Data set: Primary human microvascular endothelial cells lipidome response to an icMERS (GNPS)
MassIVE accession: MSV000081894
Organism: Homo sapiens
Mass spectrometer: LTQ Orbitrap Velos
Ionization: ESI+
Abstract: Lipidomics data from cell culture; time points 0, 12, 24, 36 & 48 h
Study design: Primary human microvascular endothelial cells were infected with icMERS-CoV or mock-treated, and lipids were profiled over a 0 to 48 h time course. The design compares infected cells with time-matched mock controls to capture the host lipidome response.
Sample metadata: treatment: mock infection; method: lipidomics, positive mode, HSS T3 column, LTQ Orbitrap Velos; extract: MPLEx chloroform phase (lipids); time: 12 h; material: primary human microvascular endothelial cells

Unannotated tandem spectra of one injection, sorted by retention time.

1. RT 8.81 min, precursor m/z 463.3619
123.076   3; 233.187   3; 309.239   2; 323.275   3; 332.920   2; 341.228   2; 350.132   3; 361.247   3; 376.250   100; 387.295   3; 389.211   3; 390.196   3; 403.233   7; 405.248   10; 407.179   19; 417.276   7; 418.263   9; 419.409   2; 427.375   3; 431.233   4; 445.269   43; 446.210   36

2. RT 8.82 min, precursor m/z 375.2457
209.129   2; 290.186   5; 292.202   3; 293.186   9; 302.186   9; 318.181   4; 358.249   4; 375.247   100

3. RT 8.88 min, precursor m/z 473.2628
177.141   3; 277.285   3; 278.243   4; 279.305   3; 283.055   7; 315.203   16; 316.210   5; 359.222   13; 360.212   33; 361.199   18; 371.266   3; 372.298   5; 387.189   7; 408.822   14; 415.362   3; 417.323   5; 427.301   48; 428.299   19; 455.429   16; 456.281   8; 464.777   100; 465.395   7

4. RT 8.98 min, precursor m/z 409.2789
123.096   5; 140.158   5; 239.263   4; 251.177   4; 277.234   5; 309.346   9; 321.336   4; 326.220   7; 327.196   23; 336.286   16; 349.270   17; 351.275   14; 353.285   7; 363.353   12; 373.265   11; 374.255   9; 375.255   4; 391.418   97; 392.297   100; 393.173   4; 394.320   45; 409.278   49

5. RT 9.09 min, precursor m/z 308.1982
207.101   100; 224.147   45; 225.116   11; 252.159   2; 270.926   3; 272.217   2; 290.204   19; 291.187   18

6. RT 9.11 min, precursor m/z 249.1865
109.114   5; 123.105   3; 135.074   12; 149.102   9; 151.131   4; 163.157   4; 165.187   3; 167.068   2; 175.132   19; 176.146   3; 177.207   2; 179.082   15; 189.138   4; 191.166   5; 193.130   19; 203.160   7; 207.191   3; 221.157   4; 231.167   100

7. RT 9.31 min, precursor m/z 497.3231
123.144   13; 195.046   14; 295.204   11; 365.332   23; 381.311   11; 409.359   13; 410.292   100; 434.326   18; 437.481   39; 439.260   28; 441.345   14; 451.390   14; 452.386   25; 454.656   14; 461.436   23; 465.410   19; 467.366   37; 478.703   13; 479.423   91; 480.359   56; 488.670   45; 489.580   11

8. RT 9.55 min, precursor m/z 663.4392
524.405   2; 551.358   4; 603.405   67; 607.403   22; 646.398   100

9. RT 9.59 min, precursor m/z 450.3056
392.293   100; 405.390   6; 415.307   3; 431.432   2; 432.336   10; 433.324   6

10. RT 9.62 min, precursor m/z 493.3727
102.127   100

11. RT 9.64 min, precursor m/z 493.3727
209.106   3; 293.150   2; 374.103   2; 375.192   2; 380.305   2; 381.319   3; 392.260   76; 405.369   2; 406.288   3; 417.310   2; 433.276   5; 435.328   10; 447.498   3; 448.320   10; 457.451   4; 461.336   2; 474.745   3; 475.371   25; 476.368   16; 484.333   3; 484.979   6; 493.367   100

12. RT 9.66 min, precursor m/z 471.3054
133.067   3; 165.081   3; 177.089   3; 277.199   12; 302.219   3; 321.239   5; 331.241   6; 359.179   100; 359.819   3; 371.228   38; 415.289   2; 424.289   6; 426.292   2; 428.317   5; 453.334   4; 462.451   3

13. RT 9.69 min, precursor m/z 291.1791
123.084   4; 149.070   7; 151.077   20; 163.165   5; 165.145   3; 167.207   2; 169.101   18; 173.175   3; 177.178   4; 178.996   27; 189.129   2; 203.211   2; 207.082   6; 221.119   20; 229.175   4; 233.218   5; 235.054   100; 245.101   5; 249.141   3; 255.298   4; 263.273   2; 273.212   70

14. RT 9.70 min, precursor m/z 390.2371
223.100   4; 306.204   100; 307.146   17; 362.275   5; 372.272   4

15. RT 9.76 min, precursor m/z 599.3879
159.030   7; 166.125   6; 184.228   18; 202.153   3; 216.118   94; 242.166   2; 298.193   96; 302.206   37; 311.211   4; 345.340   3; 385.318   77; 416.231   42; 424.359   6; 467.396   100; 499.283   13; 538.357   8; 539.350   3; 554.383   3; 564.304   3; 569.560   3; 581.471   10; 582.392   6

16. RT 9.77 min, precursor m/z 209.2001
81.100   3; 107.141   3; 109.139   10; 111.107   3; 113.031   3; 121.068   23; 123.166   13; 125.150   17; 135.079   10; 139.080   19; 149.142   21; 151.151   12; 153.120   17; 163.093   13; 165.201   5; 167.087   13; 173.223   2; 181.174   9; 191.136   100

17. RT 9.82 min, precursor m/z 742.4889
227.160   19; 725.471   100; 733.676   11

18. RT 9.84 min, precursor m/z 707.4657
647.473   94; 690.495   100; 691.530   16

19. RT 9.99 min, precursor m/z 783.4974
308.276   5; 374.334   13; 391.360   5; 392.274   100; 653.644   2; 723.574   2; 725.366   4; 747.544   2; 748.635   2; 756.748   2; 764.932   4; 765.584   15; 766.658   8; 783.491   13

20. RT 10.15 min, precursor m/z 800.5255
255.273   25; 409.438   15; 514.849   6; 556.384   6; 635.451   7; 669.459   6; 695.360   5; 702.638   6; 713.529   7; 717.585   6; 739.352   7; 740.462   6; 747.862   15; 765.716   51; 770.392   20; 771.392   11; 778.017   8; 782.981   59; 783.617   100; 784.550   11; 791.596   76; 792.325   32

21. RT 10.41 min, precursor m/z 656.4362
251.727   2; 308.940   2; 330.874   4; 352.722   3; 585.079   16; 603.953   3; 626.337   13; 627.026   2; 639.546   9; 648.130   100

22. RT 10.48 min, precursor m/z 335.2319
89.104   14; 123.076   29; 151.134   6; 177.156   12; 189.217   5; 191.195   4; 195.134   39; 205.114   5; 209.138   5; 223.184   5; 229.257   13; 233.160   17; 251.167   4; 261.292   4; 265.146   13; 277.221   10; 279.242   4; 289.241   8; 293.148   7; 299.298   14; 303.336   16; 317.280   100

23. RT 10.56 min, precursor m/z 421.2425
235.118   4; 236.126   3; 253.129   2; 281.244   3; 291.193   41; 337.187   3; 375.251   18; 376.258   100

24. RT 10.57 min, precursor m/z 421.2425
319.202   100; 320.181   3; 337.186   18; 375.285   7; 376.292   23; 403.349   4

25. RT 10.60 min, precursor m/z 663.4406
551.422   4; 603.485   68; 607.477   20; 645.892   9; 646.530   100; 655.032   2

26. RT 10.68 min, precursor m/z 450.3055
239.198   4; 348.230   5; 376.270   3; 377.268   5; 386.756   7; 387.386   8; 390.285   7; 391.281   7; 392.230   100; 393.346   4; 394.070   9; 404.449   8; 405.251   24; 406.388   4; 408.293   4; 415.149   6; 418.400   4; 431.267   4; 432.324   46; 433.258   24; 441.528   9; 450.302   53

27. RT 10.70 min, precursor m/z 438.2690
245.167   2; 365.334   3; 379.194   5; 383.282   2; 393.279   3; 394.237   11; 421.261   20; 422.264   100

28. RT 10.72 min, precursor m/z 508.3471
191.223   14; 223.206   9; 241.230   9; 283.206   7; 285.274   14; 341.257   6; 378.380   6; 395.412   26; 396.389   14; 417.346   32; 421.324   23; 434.521   6; 435.463   7; 445.261   9; 448.496   11; 449.449   7; 450.385   8; 463.432   9; 473.449   14; 486.912   7; 490.386   63; 491.340   100

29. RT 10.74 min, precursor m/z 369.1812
149.132   9; 191.199   4; 219.185   2; 247.145   62; 249.166   2; 253.251   2; 271.266   3; 281.192   2; 295.162   5; 309.254   5; 313.146   100; 323.290   3; 327.109   8; 333.332   5; 351.194   47; 352.287   4

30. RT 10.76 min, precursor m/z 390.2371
223.095   4; 306.175   100; 307.137   16; 362.194   4; 372.367   4

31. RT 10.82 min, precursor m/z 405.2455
135.066   3; 169.133   8; 170.141   30; 219.124   3; 220.108   2; 291.193   20; 303.181   100; 321.191   10; 375.250   62

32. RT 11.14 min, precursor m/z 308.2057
133.171   3; 134.958   2; 185.906   2; 199.210   3; 203.153   2; 207.115   8; 221.106   50; 224.181   6; 225.182   3; 234.125   3; 238.165   4; 252.207   8; 253.157   100; 262.238   4; 263.173   10; 272.229   6; 276.234   8; 277.245   32; 280.308   4; 281.340   3; 290.212   25; 291.185   49

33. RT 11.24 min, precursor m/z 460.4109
140.090   12; 227.202   5; 321.262   30; 347.286   6; 348.259   100; 349.257   10; 403.940   2; 405.092   3; 415.217   2; 442.326   8; 443.312   10

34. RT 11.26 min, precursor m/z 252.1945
92.915   30; 97.101   64; 111.116   34; 135.117   40; 150.062   46; 212.028   30; 234.193   100

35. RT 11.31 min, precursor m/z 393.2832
119.084   2; 123.080   3; 123.116   2; 126.052   4; 140.143   2; 149.059   18; 207.113   3; 229.121   2; 233.150   2; 261.146   6; 271.132   4; 281.211   2; 290.244   5; 306.181   2; 307.184   9; 308.196   34; 309.200   100; 319.228   2; 333.239   6; 335.303   6; 337.023   16; 375.246   53

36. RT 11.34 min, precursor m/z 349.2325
109.120   3; 123.158   4; 149.090   6; 177.196   3; 195.182   5; 209.177   3; 221.153   5; 233.149   6; 247.248   6; 249.150   52; 261.199   3; 265.235   3; 279.153   100; 291.242   8; 293.274   4; 303.251   8; 307.254   3; 313.266   5; 319.281   6; 321.289   11; 331.280   76; 332.294   4

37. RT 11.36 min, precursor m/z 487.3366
119.048   4; 121.064   22; 123.079   3; 123.116   4; 133.086   42; 147.080   5; 149.060   5; 165.090   32; 177.113   7; 181.084   5; 195.098   4; 199.109   4; 209.116   18; 219.139   4; 227.126   5; 233.190   8; 271.153   4; 277.216   21; 315.179   100; 333.237   6; 427.304   17; 431.133   5

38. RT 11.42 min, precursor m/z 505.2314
227.234   37; 364.391   9; 375.341   11; 383.137   18; 393.294   67; 399.223   21; 403.365   8; 418.410   20; 429.434   9; 431.117   9; 445.447   18; 447.415   29; 449.280   12; 459.427   20; 460.368   12; 467.400   49; 468.409   9; 469.455   18; 486.710   26; 487.386   100; 488.387   24; 496.973   11

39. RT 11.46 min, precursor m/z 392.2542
207.112   7; 223.127   4; 224.117   3; 224.141   3; 290.179   2; 306.180   24; 307.184   64; 308.187   100; 333.277   4; 334.282   3; 374.242   27

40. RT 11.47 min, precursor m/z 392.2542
289.224   2; 290.183   4; 306.244   6; 307.204   23; 308.193   27; 374.219   100; 374.988   4

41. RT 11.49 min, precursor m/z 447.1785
105.041   11; 111.015   9; 141.108   21; 179.098   10; 181.094   10; 201.069   7; 215.124   8; 217.155   10; 219.057   19; 233.098   22; 249.126   13; 251.106   18; 279.124   13; 289.104   18; 307.184   10; 339.257   10; 341.166   100; 355.172   21; 389.403   9; 429.332   45; 430.335   39; 438.377   61

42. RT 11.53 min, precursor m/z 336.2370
133.050   5; 177.174   5; 217.144   5; 218.229   5; 222.258   7; 230.025   11; 235.210   12; 238.265   8; 252.211   6; 264.222   5; 266.271   5; 276.222   7; 278.147   5; 279.251   7; 280.130   23; 291.110   96; 292.205   11; 301.358   14; 304.347   7; 308.221   8; 318.243   100; 319.283   43

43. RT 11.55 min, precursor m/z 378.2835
97.037   7; 99.103   7; 101.141   7; 115.128   7; 149.093   9; 220.239   6; 227.230   11; 228.237   9; 248.145   10; 266.166   17; 294.255   13; 303.298   6; 304.335   18; 320.276   10; 322.357   7; 332.242   13; 333.351   14; 336.354   7; 342.352   6; 346.359   18; 360.300   100; 361.354   32

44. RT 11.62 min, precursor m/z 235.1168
55.038   4; 57.003   2; 85.084   3; 97.113   49; 113.076   10; 133.151   2; 135.099   5; 137.061   18; 139.177   4; 147.140   6; 149.086   7; 151.091   53; 163.149   4; 165.083   100; 177.231   7; 179.103   68; 189.198   12; 191.238   7; 193.242   24; 207.157   20; 217.150   99; 218.105   2

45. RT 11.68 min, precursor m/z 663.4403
551.367   3; 602.530   2; 603.414   63; 607.409   19; 646.385   100; 647.055   3; 654.914   4

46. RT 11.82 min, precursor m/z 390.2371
223.146   3; 306.201   100; 307.138   17; 362.225   5; 372.268   2

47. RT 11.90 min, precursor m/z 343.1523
149.123   12; 185.128   6; 193.126   10; 217.192   8; 221.173   7; 227.057   7; 243.114   10; 255.023   7; 259.213   10; 269.151   13; 273.238   9; 283.160   14; 285.250   14; 287.087   97; 297.247   9; 298.288   9; 299.248   9; 301.244   8; 307.282   9; 315.232   15; 325.251   100; 326.407   19

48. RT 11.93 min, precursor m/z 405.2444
169.133   10; 170.141   42; 219.124   3; 291.194   14; 303.181   100; 321.191   9; 375.251   58

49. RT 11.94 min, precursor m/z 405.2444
169.170   5; 170.163   15; 303.173   100; 349.238   3; 375.222   82; 387.266   5

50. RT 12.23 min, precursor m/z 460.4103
140.104   11; 321.337   27; 347.399   8; 348.325   100; 349.290   4; 442.398   2; 443.340   6

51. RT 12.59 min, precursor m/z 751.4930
277.268   2; 353.233   2; 623.417   3; 647.523   2; 648.503   4; 649.545   9; 691.477   23; 733.504   6; 734.565   15; 735.569   100; 743.146   3; 751.502   33

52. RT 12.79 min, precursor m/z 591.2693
235.021   4; 277.227   2; 279.193   2; 291.310   2; 321.225   3; 335.195   2; 461.286   7; 462.321   3; 519.193   11; 520.032   2; 560.780   2; 573.449   75; 574.459   89; 582.281   100; 582.931   23; 591.274   81

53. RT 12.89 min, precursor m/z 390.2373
223.131   4; 306.166   100; 307.140   16; 362.245   5

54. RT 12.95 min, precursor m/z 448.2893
141.163   3; 290.263   3; 300.363   3; 308.215   2; 342.270   3; 390.267   100; 403.254   3; 413.336   2; 430.400   9; 431.304   9; 439.744   16

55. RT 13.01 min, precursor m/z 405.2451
155.118   3; 169.133   15; 170.141   64; 219.125   3; 291.193   13; 303.181   100; 321.191   8; 375.251   58

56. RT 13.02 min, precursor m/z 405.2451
169.184   7; 170.146   22; 303.210   100; 303.817   2; 375.272   83; 387.307   4

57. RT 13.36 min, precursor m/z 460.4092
123.071   3; 140.184   12; 227.160   66; 228.185   12; 235.238   3; 300.220   5; 301.213   3; 321.228   31; 322.290   4; 341.308   3; 348.270   100; 349.183   9; 397.270   6; 402.314   2; 404.241   6; 407.186   12; 415.258   6; 425.284   4; 441.751   3; 442.362   25; 443.341   80; 452.289   5

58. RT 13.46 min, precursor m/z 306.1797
91.054   2; 92.057   1; 212.237   2; 213.240   5; 222.123   6; 223.107   4; 306.181   100

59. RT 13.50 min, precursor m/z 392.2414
306.180   17; 307.183   59; 308.186   58; 309.170   1; 364.249   2; 374.240   3; 392.243   100

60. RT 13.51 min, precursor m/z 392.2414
223.118   2; 224.144   3; 289.142   4; 290.194   6; 306.280   31; 307.238   100; 308.194   80; 309.161   11; 363.324   5; 364.276   4; 374.271   45

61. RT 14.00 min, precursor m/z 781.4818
343.263   5; 390.335   51; 523.395   5; 537.406   6; 574.340   5; 642.803   5; 680.480   5; 683.740   7; 687.548   5; 688.631   10; 693.410   7; 704.839   5; 719.854   5; 721.691   8; 723.615   5; 737.831   5; 746.929   6; 751.418   19; 763.611   75; 764.617   100; 772.401   8; 773.245   24

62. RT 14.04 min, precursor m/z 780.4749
277.202   4; 391.324   5; 393.200   3; 405.395   5; 457.423   3; 467.374   4; 484.436   3; 586.534   3; 593.546   3; 643.557   3; 679.655   6; 682.789   5; 687.561   13; 717.429   5; 719.710   7; 722.353   4; 744.796   8; 745.658   10; 751.340   3; 762.741   29; 763.645   100; 771.612   4

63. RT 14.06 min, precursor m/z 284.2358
109.106   4; 135.052   4; 137.139   4; 138.154   5; 140.998   4; 151.071   4; 165.193   5; 192.148   3; 225.200   4; 226.200   4; 227.191   3; 239.242   4; 240.165   6; 242.281   3; 247.296   3; 248.257   25; 249.297   4; 252.288   4; 253.225   5; 256.283   32; 266.206   100; 267.153   14
